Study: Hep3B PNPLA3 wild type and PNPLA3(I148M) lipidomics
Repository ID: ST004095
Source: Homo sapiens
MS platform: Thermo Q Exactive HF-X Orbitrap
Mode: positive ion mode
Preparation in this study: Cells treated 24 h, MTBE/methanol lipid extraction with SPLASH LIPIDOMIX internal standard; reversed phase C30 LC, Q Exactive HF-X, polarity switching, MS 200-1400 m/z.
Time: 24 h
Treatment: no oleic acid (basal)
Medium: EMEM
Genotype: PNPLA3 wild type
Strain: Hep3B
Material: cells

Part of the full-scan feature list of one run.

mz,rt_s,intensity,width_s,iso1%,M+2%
608.524,742,8.3e5,8,-,-
540.447,743,1.1e6,32,-,-
702.651,743,1.1e6,32,-,-
848.555,743,1.0e6,10,-,-
684.611,743,8.1e5,15,-,-
832.582,744,7.5e6,25,58,-
718.574,744,6.1e6,17,-,-
822.541,744,1.5e6,10,-,-
882.598,744,8.4e5,5,-,-
246.101,744,7.9e5,25,-,-
724.604,744,7.2e5,19,-,-
692.524,744,5.9e5,13,-,-
526.431,745,1.7e6,24,-,-
702.536,745,1.3e6,29,-,-
628.499,745,9.5e5,32,-,-
792.060,745,6.5e5,5,-,-
856.582,747,3.9e6,5,46,-
858.596,747,2.3e6,6,-,-
744.588,747,1.6e6,12,-,-
720.585,747,1.1e6,7,39,-
1540.135,747,6.8e5,4,-,-
772.524,748,2.9e6,5,-,-
757.620,748,2.5e6,7,-,-
1545.163,748,2.4e6,5,-,-
564.534,748,2.2e6,8,-,-
915.593,748,1.9e6,5,-,-
725.858,748,1.2e6,4,-,-
302.793,748,7.4e5,4,-,-
932.622,748,6.4e6,6,48,20
1568.162,748,3.2e6,5,111,107
546.524,748,3.2e6,6,37,-
741.436,748,1.6e6,7,-,-
655.566,749,4.0e6,6,63,-
1465.168,749,2.5e6,7,110,-
1595.181,749,2.3e6,8,101,82
1490.114,749,1.7e6,4,-,-
1502.116,750,3.2e6,7,99,-
734.199,750,2.2e6,6,-,-
1506.142,751,3.7e6,6,63,-
1516.129,751,2.2e6,5,143,-
734.923,751,1.8e6,3,-,-
601.519,751,1.8e6,6,-,-
1495.041,751,1.5e6,6,-,-
565.539,751,1.2e6,7,-,-
740.421,752,4.1e6,8,-,-
728.786,752,4.1e6,8,-,-
1649.157,752,2.7e6,7,110,-
1594.177,752,2.3e6,5,-,-
729.778,752,1.7e6,8,-,-
863.635,753,5.7e6,11,-,-
889.580,753,5.7e6,5,35,-
760.758,753,3.6e6,18,-,-
760.435,753,3.5e6,5,-,-
760.457,754,5.0e6,6,-,-
1542.145,754,2.1e6,21,-,-
214.361,754,5.2e6,12,-,-
1529.134,756,3.2e6,12,-,-
1526.117,756,2.4e6,11,-,-
1900.449,756,1.9e6,10,122,-
760.969,757,5.8e6,7,-,-
760.179,757,3.6e6,11,-,-
779.559,757,2.1e6,14,-,-
864.638,757,1.8e6,9,-,-
760.987,758,3.3e6,10,60,-
1585.105,758,2.0e6,3,-,-
651.535,759,5.7e6,8,42,-
728.604,759,3.3e6,8,56,-
1544.158,759,2.6e6,22,97,-
1532.655,759,2.4e6,8,-,-
761.437,759,2.1e6,10,-,-
761.212,759,1.9e6,9,-,-
767.772,760,5.8e6,13,-,-
755.479,760,5.8e6,13,28,-
214.357,760,4.3e6,20,-,-
1578.147,760,3.4e6,9,99,70
302.793,760,1.6e6,8,-,-
760.713,760,5.3e6,9,55,-
1550.190,760,2.3e6,15,-,-
790.613,761,3.8e6,17,-,-
760.432,761,3.4e6,9,-,-
771.574,761,3.1e6,7,88,-
780.060,761,2.8e6,13,-,-
1531.652,761,2.4e6,15,-,-
824.616,761,2.2e6,23,56,-
551.504,761,2.2e6,7,-,-
1164.874,761,1.6e6,9,-,-
911.650,761,1.5e6,5,-,-
785.084,761,1.3e6,8,-,-
1543.148,762,2.4e6,22,-,-
1453.104,762,1.9e6,13,-,-
788.650,762,1.7e6,6,-,-
1549.189,764,7.2e6,14,-,-
910.646,764,2.5e6,9,-,-
760.456,765,3.7e6,10,-,-
1572.192,766,5.7e6,18,80,43
760.214,766,2.5e6,6,-,-
1452.099,766,1.9e6,14,-,-
1626.160,766,1.7e6,8,-,-
761.415,766,1.1e6,8,-,-
882.606,767,7.6e6,9,57,22
865.578,767,3.1e6,7,-,-
786.532,768,4.1e6,9,-,-
1532.155,768,3.6e6,15,-,-
814.559,769,5.2e6,11,56,-
890.592,769,9.4e5,9,-,-
1436.068,770,7.1e6,6,91,43
750.546,770,2.9e6,8,63,-
793.087,770,2.6e6,21,-,-
780.191,770,2.5e6,25,-,-
724.198,770,1.2e6,7,-,-
740.519,771,4.4e6,11,45,-
759.628,771,2.7e6,12,-,-
1526.113,771,1.5e6,9,76,-
780.554,772,2.1e6,9,-,-
794.104,772,1.4e6,16,-,-
839.624,772,1.3e6,17,-,-
738.654,772,1.3e6,9,-,-
1488.098,772,6.9e6,9,83,47
809.586,772,4.6e6,19,-,-
798.540,772,2.4e6,21,-,-
920.621,772,2.3e6,7,67,-
836.545,772,1.1e6,14,-,-
824.557,772,9.9e5,8,-,-
1534.170,772,9.9e5,5,-,-
1571.182,773,4.3e6,12,-,-
1596.193,773,2.4e6,16,102,-
643.565,773,2.2e6,6,53,-
766.535,774,5.7e6,8,43,-
658.509,774,1.1e6,8,-,-
838.623,775,6.6e6,26,-,-
1531.148,775,5.9e6,15,-,-
963.905,775,5.5e6,7,78,19
832.582,775,3.9e6,8,-,-
665.656,775,6.2e5,9,-,-
1570.179,776,4.0e6,11,-,-
664.457,776,1.1e6,5,-,-
866.589,777,3.6e6,9,64,-
1604.162,778,1.5e6,14,-,-
864.574,778,1.2e6,4,-,-
556.442,778,8.7e5,5,-,-
202.651,778,6.8e5,4,-,-
1486.083,779,5.8e6,7,90,-
986.886,779,2.4e6,16,-,-
1563.119,779,6.1e6,13,-,-
1000.900,779,2.4e6,9,81,-
754.616,779,2.1e6,22,-,-
703.573,779,1.2e6,6,-,-
683.608,779,1.1e6,9,-,-
790.530,780,6.5e6,10,51,-
579.535,780,4.4e6,7,47,-
214.355,780,2.3e6,11,-,-
1916.388,780,1.4e6,6,149,-
745.621,780,1.4e6,10,-,-
783.637,780,1.1e6,19,-,-
1908.876,780,8.5e5,4,-,-
908.621,781,3.4e6,9,-,-
1005.856,781,3.2e6,9,55,-
632.569,781,1.8e6,10,-,-
341.305,781,1.2e6,8,-,-
628.507,781,1.2e6,9,-,-
769.159,781,1.1e6,5,142,-
1502.116,782,2.0e6,12,85,-
806.505,782,1.7e6,13,-,-
1547.596,782,1.7e6,6,-,-
1941.892,782,1.5e6,5,-,-
302.793,782,1.1e6,17,-,-
1021.827,782,7.8e5,9,-,-
1919.872,783,2.7e6,5,206,-
1581.165,783,2.2e6,19,-,-
768.938,783,2.2e6,9,-,-
1536.600,783,1.8e6,6,-,-
1930.872,783,1.7e6,5,138,-
1605.166,783,1.5e6,15,-,-
965.912,783,1.2e6,8,-,-
600.467,783,9.2e5,7,-,-
762.368,784,7.1e6,9,-,-
774.815,784,6.8e6,9,-,-
1558.092,784,5.2e6,9,91,62
775.831,784,3.2e6,9,-,-
631.565,784,3.2e6,10,-,-
763.356,784,3.2e6,8,-,-
768.447,784,2.9e6,7,67,-
768.377,784,1.3e6,7,169,-
891.596,784,1.2e6,15,-,-
768.684,784,1.0e6,3,-,-
909.624,785,1.8e6,10,-,-
768.150,785,1.5e6,3,-,-
820.585,785,2.9e6,9,43,-
1517.135,785,1.5e6,10,61,-
1933.886,785,1.3e6,6,-,-
777.565,785,1.3e6,12,-,-
607.557,785,1.2e6,10,-,-
1545.112,785,1.1e6,8,-,-
1582.167,785,1.1e6,16,-,-
836.543,785,8.6e5,19,-,-
1542.140,786,1.0e6,20,66,-
1562.116,787,6.3e6,13,-,-
1564.123,787,3.3e6,13,50,-
537.535,787,2.2e6,16,-,-
815.562,787,8.4e5,19,-,-
